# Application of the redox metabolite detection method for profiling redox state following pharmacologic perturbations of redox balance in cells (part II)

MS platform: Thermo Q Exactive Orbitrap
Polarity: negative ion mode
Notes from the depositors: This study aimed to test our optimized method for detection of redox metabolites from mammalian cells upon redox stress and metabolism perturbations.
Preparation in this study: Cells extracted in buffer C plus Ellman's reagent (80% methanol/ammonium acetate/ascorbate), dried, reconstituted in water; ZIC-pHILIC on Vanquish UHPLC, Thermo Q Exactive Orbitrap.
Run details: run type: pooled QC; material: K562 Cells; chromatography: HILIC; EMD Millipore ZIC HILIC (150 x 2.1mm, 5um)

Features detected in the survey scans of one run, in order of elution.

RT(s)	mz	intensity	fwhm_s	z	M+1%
1128	386.881	5.7e4	10	-	-
1128	419.867	5.6e4	10	-	-
1128	438.866	5.5e4	11	-	-
1128	439.863	5.2e4	9	-	-
1128	661.775	5.2e4	7	-	-
1128	609.790	4.9e4	10	-	-
1128	505.835	4.8e4	5	-	-
1128	558.818	4.7e4	6	-	-
1128	221.155	4.6e4	30	-	-
1128	503.824	4.5e4	9	-	-
1128	449.844	4.3e4	7	-	-
1128	523.820	3.8e4	5	-	-
1128	578.815	3.8e4	9	-	-
1128	323.883	3.7e4	9	-	-
1128	183.103	3.6e4	9	-	-
1128	644.788	3.6e4	8	-	-
1129	568.814	4.7e4	10	-	-
1129	674.782	3.5e4	11	1	20
1130	88.004	7.4e4	350	-	-
1130	548.816	6.2e4	7	-	-
1130	654.785	4.6e4	10	-	-
1130	472.849	4.4e4	7	-	-
1130	576.802	4.2e4	10	-	-
1130	470.838	3.7e4	9	-	-
1132	802.741	6.6e4	7	-	-
1132	621.798	5.4e4	10	1	40
1134	84.009	1.2e5	20	-	-
1134	719.267	8.1e4	11	-	-
1134	136.041	6.8e4	7	-	-
1134	683.778	5.2e4	33	-	-
1134	332.902	4.4e4	6	-	-
1134	371.067	3.8e4	13	-	-
1134	648.120	3.7e4	11	-	-
1136	80.965	2.1e5	100	-	-
1136	112.052	1.5e5	136	-	-
1136	122.972	1.2e5	9	-	-
1136	767.418	9.9e4	9	-	-
1136	226.018	5.3e4	11	-	-
1136	294.887	5.2e4	24	-	-
1136	288.887	4.4e4	6	-	-
1136	244.906	4.4e4	6	-	-
1136	249.171	4.2e4	6	-	-
1138	696.774	9.3e4	35	-	-
1139	328.880	9.6e4	15	-	-
1139	580.313	8.7e4	6	-	-
1139	239.060	8.3e4	6	-	-
1139	100.002	7.4e4	13	-	-
1139	344.878	5.1e4	9	-	-
1139	515.833	4.9e4	4	-	-
1139	336.890	4.8e4	6	-	-
1139	394.966	4.5e4	4	-	-
1139	416.900	4.1e4	13	-	-
1141	771.748	3.5e5	37	-	-
1141	336.901	3.4e5	14	-	-
1141	204.971	1.7e5	22	-	-
1141	122.962	1.6e5	11	-	-
1141	246.930	1.5e5	10	-	-
1141	864.724	1.3e5	30	-	-
1141	277.925	1.2e5	17	-	-
1141	224.916	1.2e5	6	-	-
1141	256.927	1.1e5	14	-	-
1141	212.002	1.1e5	15	-	-
1141	306.922	1.0e5	23	-	-
1141	548.828	9.0e4	6	-	-
1141	480.853	9.0e4	15	-	-
1141	661.451	8.9e4	9	-	-
1142	666.282	7.5e4	30	-	-
1143	246.942	3.4e5	15	-	-
1143	897.709	2.8e5	35	-	-
1143	202.953	2.1e5	17	-	-
1143	228.944	2.1e5	17	-	-
1143	401.370	1.9e5	14	-	-
1143	970.688	1.4e5	28	-	-
1143	453.850	1.3e5	27	-	-
1143	633.297	1.2e5	14	-	-
1143	270.942	1.2e5	17	-	-
1143	295.405	9.2e4	10	-	-
1143	314.919	8.9e4	6	-	-
1143	250.145	8.4e4	6	-	-
1143	580.814	7.0e4	6	-	-
1143	256.236	6.4e4	9	-	-
1143	310.935	6.3e4	11	-	-
1143	296.919	5.5e4	13	-	-
1144	685.779	4.5e5	36	1	14
1144	484.851	1.9e5	18	-	-
1145	348.388	2.7e5	11	2	53
1145	368.384	2.5e5	12	2	50
1145	908.708	2.2e5	32	-	-
1145	122.963	1.8e5	11	-	-
1145	652.791	1.8e5	17	-	-
1145	931.697	1.3e5	9	-	-
1145	372.894	1.3e5	9	-	-
1145	266.929	1.3e5	29	-	-
1145	526.829	1.3e5	18	-	-
1145	418.867	8.0e4	6	-	-
1145	237.932	7.3e4	11	-	-
1145	524.831	6.5e4	6	-	-
1145	294.135	6.4e4	6	-	-
1145	421.227	6.1e4	6	-	-
1146	314.900	2.1e5	8	-	-
1146	683.443	1.2e5	30	-	-
1147	738.760	4.1e5	37	-	-
1147	222.915	1.8e5	14	-	-
1147	171.961	1.5e5	22	-	-
1147	313.918	1.3e5	7	-	-
1147	228.941	1.3e5	19	-	-
1147	283.264	7.3e4	6	-	-
1147	221.118	6.6e4	6	-	-
1147	458.827	5.6e4	4	-	-
1147	356.886	4.9e4	6	-	-
1147	249.171	4.8e4	9	-	-
1149	791.744	3.5e5	32	-	-
1149	983.677	1.9e5	17	-	-
1149	560.317	1.3e5	9	-	-
1149	314.919	7.7e4	6	-	-
1149	223.029	7.4e4	11	-	-
1149	686.281	7.4e4	29	-	-
1149	362.892	7.1e4	6	-	-
1149	364.874	6.8e4	6	-	-
1149	376.907	6.0e4	13	-	-
1149	264.908	5.4e4	6	-	-
1151	579.812	3.5e5	37	1	10
1151	844.728	3.0e5	37	-	-
1151	950.691	2.1e5	30	-	-
1151	101.061	1.8e5	109	-	-
1151	789.408	1.2e5	13	-	-
1151	613.301	9.7e4	26	-	-
1151	190.955	7.1e4	9	-	-
1151	226.018	7.0e4	10	-	-
1151	478.858	5.6e4	6	-	-
1151	633.798	4.9e4	23	-	-
1151	286.890	4.1e4	4	-	-
1151	352.862	3.6e4	9	-	-
1153	228.922	6.3e4	22	-	-
1154	732.094	1.6e5	11	-	-
1154	860.053	1.1e5	13	-	-
1154	286.923	6.6e4	6	-	-
1154	118.952	3.5e4	17	-	-
1154	241.144	3.5e4	7	-	-
1156	112.052	1.9e5	109	-	-
1156	117.019	1.7e5	96	-	-
1156	802.740	1.3e5	15	-	-
1156	944.026	1.3e5	9	-	-
1156	931.695	1.2e5	11	-	-
1156	979.346	1.1e5	9	-	-
1156	754.088	1.1e5	9	-	-
1156	845.230	9.0e4	7	-	-
1156	666.783	6.1e4	37	-	-
1156	758.759	5.5e4	13	-	-
1156	140.035	4.0e4	9	-	-
1156	825.064	3.4e4	9	-	-
1158	877.713	3.0e5	37	-	-
1158	873.383	1.1e5	11	-	-
1158	767.418	9.6e4	11	-	-
1158	895.372	9.4e4	11	-	-
1158	158.944	6.3e4	11	-	-
1158	171.066	4.0e4	11	-	-
1158	277.144	3.5e4	4	-	-
1160	140.966	8.4e4	28	-	-
1160	200.958	8.3e4	26	-	-
1160	560.818	5.5e4	13	-	-
1160	772.250	4.9e4	9	-	-
1160	739.262	4.2e4	9	-	-
1160	198.005	4.0e4	28	-	-
1160	78.959	3.9e4	20	-	-
1162	364.874	8.1e4	14	-	-
1162	576.803	4.9e4	13	-	-
1162	641.778	4.9e4	15	-	-
1162	568.815	4.7e4	13	-	-
1162	449.844	4.1e4	11	-	-
1162	661.775	4.0e4	10	-	-
1162	555.809	4.0e4	13	-	-
1162	664.783	3.5e4	9	-	-
1163	654.785	4.4e4	15	-	-
1163	629.786	3.7e4	12	-	-
1165	356.885	7.2e4	13	2	43
1165	303.903	6.8e4	11	-	-
1165	386.881	5.8e4	12	-	-
1165	548.816	5.5e4	9	1	30
1165	376.866	4.8e4	14	-	-
1165	523.820	4.7e4	16	-	-
1165	621.797	4.4e4	11	-	-
1165	515.831	4.1e4	13	2	45
1165	662.772	3.7e4	17	-	-
1166	601.801	3.6e4	13	-	-
1166	693.766	3.5e4	10	-	-
1167	115.076	3.8e5	74	-	-
1167	336.889	8.1e4	10	-	-
1167	409.868	7.4e4	16	-	-
1167	291.895	6.6e4	13	-	-
1167	478.858	6.4e4	13	-	-
1167	462.850	6.4e4	9	-	-
1167	394.851	5.8e4	14	-	-
1167	556.807	5.7e4	14	-	-
1167	450.842	5.4e4	15	-	-
1167	438.866	4.7e4	12	-	-
1167	436.845	4.6e4	11	-	-
1167	609.791	4.2e4	13	-	-
1167	505.835	4.2e4	10	-	-
1167	503.823	4.0e4	14	-	-
